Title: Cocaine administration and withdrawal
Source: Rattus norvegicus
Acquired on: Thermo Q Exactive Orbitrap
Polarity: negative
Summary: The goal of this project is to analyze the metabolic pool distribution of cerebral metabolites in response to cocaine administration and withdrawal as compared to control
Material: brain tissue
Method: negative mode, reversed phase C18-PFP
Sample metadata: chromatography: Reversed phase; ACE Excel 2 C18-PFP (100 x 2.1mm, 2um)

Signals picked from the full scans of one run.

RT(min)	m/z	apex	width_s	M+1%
1.93	521.2	1.4e4	2	49
1.93	385.2	1.3e4	2	-
1.93	344.2	1.2e4	2	-
1.93	231.1	1.2e4	2	-
1.93	540.4	1.2e4	2	-
1.93	596.4	1.1e4	2	36
1.93	714.4	1.0e4	2	-
1.93	560.2	9.9e3	2	47
1.93	541.4	9.1e3	2	-
1.93	154.1	8.6e3	2	-
1.93	476.1	7.7e3	3	-
1.93	543.3	6.5e3	4	-
1.93	618.3	6.3e3	3	-
1.93	617.3	6.2e3	2	-
1.93	366.2	6.0e3	2	-
1.93	467.2	5.8e3	2	-
1.93	444.3	5.8e3	2	-
1.93	732.1	5.7e3	4	-
1.93	928.6	5.5e3	2	-
1.94	187.3	2.7e4	2	-
1.94	245.1	2.7e4	2	-
1.94	240.1	1.5e4	2	-
1.94	367.3	1.2e4	2	-
1.94	413.1	1.2e4	2	-
1.94	360.1	8.4e3	3	-
1.94	364.1	8.0e3	2	-
1.94	539.4	7.5e3	3	-
1.94	361.1	6.9e3	2	-
1.94	918.1	6.4e3	2	56
1.94	940.2	6.2e3	4	-
1.94	542.3	6.1e3	4	-
1.94	169.2	5.9e3	4	-
1.94	383.2	5.6e3	4	-
1.94	210.1	1.2e4	3	-
1.94	259.2	8.2e3	3	-
1.94	298.2	7.9e3	2	-
1.94	253.9	7.1e3	2	-
1.94	167.1	6.5e3	6	-
1.94	572.2	5.9e3	4	56
1.94	377.0	5.7e3	1	-
